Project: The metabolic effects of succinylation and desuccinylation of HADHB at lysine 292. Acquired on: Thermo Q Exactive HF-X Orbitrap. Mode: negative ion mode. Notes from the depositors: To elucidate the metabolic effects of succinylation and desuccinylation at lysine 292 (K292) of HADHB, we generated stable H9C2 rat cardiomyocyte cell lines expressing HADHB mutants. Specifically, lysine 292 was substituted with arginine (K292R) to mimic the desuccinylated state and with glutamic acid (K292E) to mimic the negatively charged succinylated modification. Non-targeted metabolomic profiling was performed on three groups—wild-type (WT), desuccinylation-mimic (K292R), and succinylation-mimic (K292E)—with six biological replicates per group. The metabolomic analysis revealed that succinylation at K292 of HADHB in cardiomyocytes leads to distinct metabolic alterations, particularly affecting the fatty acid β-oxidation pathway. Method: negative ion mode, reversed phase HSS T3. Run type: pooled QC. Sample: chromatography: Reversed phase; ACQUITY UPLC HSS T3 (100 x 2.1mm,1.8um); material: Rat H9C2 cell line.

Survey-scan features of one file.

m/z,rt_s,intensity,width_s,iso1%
555.2701,420,1.8e6,10,-
556.2680,420,1.8e6,7,-
135.9696,420,1.5e6,25,-
275.1681,420,1.5e6,7,-
843.5126,420,1.0e6,5,-
183.0118,420,1.0e6,12,-
531.2733,420,9.8e5,7,-
112.9981,420,9.2e5,5,-
601.0524,420,8.5e5,12,-
887.5612,420,7.9e5,9,-
384.1841,420,7.7e5,15,-
725.5345,420,6.8e5,7,-
771.5127,421,4.7e6,10,-
372.3021,421,4.3e6,5,22
156.9434,421,3.1e6,12,-
345.2090,421,2.4e6,9,-
554.2844,421,2.2e6,8,-
506.2866,421,1.9e6,4,-
466.3001,421,1.9e6,7,49
435.2878,421,1.8e6,7,-
507.2676,421,1.5e6,6,-
133.0128,421,1.2e6,13,-
285.1159,421,1.2e6,22,-
331.2038,421,1.1e6,7,-
323.1680,421,9.9e5,8,-
807.5070,421,9.6e5,8,-
444.3144,421,7.6e5,7,-
411.1515,421,6.9e5,4,-
122.9746,421,5.8e5,13,-
757.4984,421,5.7e5,6,-
792.4838,421,5.6e5,4,-
351.2192,421,5.5e5,8,-
526.2546,421,5.0e5,4,-
235.1690,421,3.8e6,4,-
237.0911,421,1.9e6,8,-
180.9888,421,1.5e6,78,-
160.9364,421,1.4e6,14,-
143.0342,421,8.7e5,6,-
361.2013,421,8.6e5,8,-
377.0789,421,6.7e5,6,-
197.0193,421,6.6e5,7,-
135.0036,421,6.1e5,9,-
435.2535,421,5.8e5,7,-
243.1955,422,3.8e6,4,14
350.8961,422,1.8e6,13,-
280.9828,422,1.7e6,58,-
797.5377,422,1.6e6,11,-
411.0385,422,9.4e5,12,-
360.2195,422,8.7e5,10,-
649.0902,422,7.3e5,7,-
339.2528,422,7.1e5,10,-
353.2685,422,5.2e5,13,-
225.0612,423,5.9e6,4,10
423.0725,423,4.5e6,3,32
362.2351,423,3.9e6,9,-
421.2245,423,2.7e6,8,-
397.2246,423,2.5e6,8,26
150.0072,423,1.9e6,4,-
151.0055,423,1.8e6,3,-
223.1699,423,1.2e6,10,-
316.9349,423,1.2e6,22,-
489.2764,423,9.9e5,29,-
136.9634,423,8.7e5,17,-
413.0351,423,8.5e5,14,-
91.0210,423,8.1e5,5,-
144.9906,423,7.5e5,22,-
201.9568,423,7.3e5,9,-
173.0813,423,6.6e5,22,-
487.1580,423,6.5e5,4,-
483.3116,423,6.4e5,4,-
85.0030,423,6.3e5,7,-
791.4789,423,6.1e5,20,-
81.2951,423,5.9e5,13,-
205.1594,424,2.7e6,4,-
344.9777,424,2.2e6,50,-
437.2640,424,1.7e6,8,-
103.0024,424,1.7e6,16,-
183.0039,424,1.5e6,61,-
437.2104,424,8.0e5,7,-
352.8939,424,6.7e5,28,-
84.9896,424,5.8e5,10,-
446.9975,424,5.4e5,10,-
139.9435,424,5.3e5,7,-
505.0540,424,5.2e5,7,-
145.0504,424,5.9e6,3,-
244.9840,424,2.8e6,78,-
121.0507,424,2.2e6,8,-
109.0394,424,1.7e6,14,-
163.0614,424,1.5e6,12,-
259.1909,424,1.1e6,5,-
148.0508,424,9.6e5,7,-
321.1732,424,8.9e5,14,-
99.0076,424,7.0e5,28,-
173.0455,424,6.1e5,7,-
398.2001,424,5.1e5,8,-
185.0819,424,5.0e5,11,-
157.0510,425,2.7e6,11,-
257.2111,425,1.9e6,5,-
132.0554,425,1.8e6,6,-
186.0773,425,1.7e6,8,-
115.0025,425,1.5e6,19,-
320.1975,425,1.1e6,12,-
187.0606,425,5.7e5,7,-
81.2975,425,5.6e5,11,-
175.0612,425,5.2e5,5,-
431.1500,426,5.4e6,15,39
449.0553,426,1.8e6,10,-
477.3407,426,1.6e6,3,-
509.0187,426,1.2e6,22,40
505.0479,426,1.2e6,8,-
413.1393,426,1.1e6,10,-
276.1590,426,8.9e5,3,-
559.0351,426,7.2e5,6,-
381.1400,426,6.4e5,5,-
504.3723,426,6.1e5,23,-
253.1804,426,5.5e5,7,-
361.1862,427,5.1e6,4,25
263.1644,427,3.4e6,5,-
339.1389,427,1.1e6,3,-
379.0760,427,5.5e5,10,-
321.2199,427,5.7e5,8,-
523.0615,427,5.5e5,6,-
282.9943,427,5.1e5,10,-
460.3099,427,4.5e5,5,-
327.2531,428,4.1e6,4,26
307.1212,428,1.4e6,5,-
406.9480,428,8.7e5,5,-
408.9454,428,6.1e5,4,-
443.2941,429,1.4e6,14,-
341.2691,429,1.1e6,8,-
335.2365,429,9.3e5,6,-
298.0472,429,7.3e5,13,-
433.0110,429,6.0e5,3,-
377.0785,429,5.8e5,8,-
302.0162,429,5.5e5,14,-
823.5447,429,4.8e5,14,-
542.2871,429,4.4e5,9,-
225.1846,430,2.4e6,7,17
411.2292,430,9.3e5,5,-
388.1543,430,7.8e5,7,-
382.9037,430,6.2e5,8,-
421.3078,430,5.8e5,3,-
237.1855,430,4.4e5,12,-
440.3429,430,6.1e6,4,32
271.2090,430,2.4e6,14,18
760.6422,430,2.4e6,3,73
759.6382,430,1.9e6,3,-
573.0869,430,1.7e6,5,53
425.3196,430,1.7e6,4,-
416.2976,430,1.6e6,4,-
375.0340,430,1.3e6,16,-
426.3243,430,1.1e6,4,-
764.5187,430,5.5e5,11,-
798.5296,430,5.3e5,9,-
299.2021,431,4.4e6,3,28
509.2901,431,3.2e6,22,32
415.2920,431,2.1e6,4,-
466.3064,431,1.2e6,20,-
342.2667,431,7.2e5,5,-
384.9021,431,6.8e5,8,-
378.3082,431,6.3e5,4,-
298.2825,431,6.2e5,5,-
277.1465,431,5.7e5,11,-
738.5036,431,5.4e5,18,-
734.5125,431,4.6e5,11,-
83.0241,432,5.6e6,3,-
131.0350,432,4.0e6,3,-
281.1219,432,1.0e6,3,-
480.3098,432,8.8e5,6,-
149.0457,432,4.6e5,5,-
724.5285,433,1.0e6,10,37
333.2198,433,9.4e5,7,-
450.2989,433,9.0e5,10,-
433.1479,433,5.1e5,8,-
485.0394,433,4.7e5,5,-
543.2970,434,5.9e6,4,33
214.1901,434,1.6e6,5,-
766.5320,434,1.0e6,22,-
599.4970,434,8.8e5,9,42
617.0987,434,4.7e5,11,-
213.1856,435,5.5e6,5,-
572.4829,435,5.2e6,11,43
525.0510,435,2.3e6,16,-
724.5190,435,1.0e6,17,-
396.9195,435,8.1e5,11,-
616.1045,435,7.0e5,11,-
127.0172,435,5.0e5,17,-
205.0725,436,1.6e6,5,-
483.0393,436,1.1e6,8,36
313.2752,436,9.0e5,7,-
226.0064,436,8.4e5,8,-
267.1956,436,8.1e5,5,-
323.2954,436,6.4e5,5,-
422.2288,436,5.7e5,8,-
271.2280,436,6.1e6,4,19
225.0069,436,5.2e6,8,-
449.0613,436,1.9e6,8,-
381.1961,436,1.6e6,3,-
417.1701,436,1.5e6,3,-
356.2815,436,1.0e6,4,-
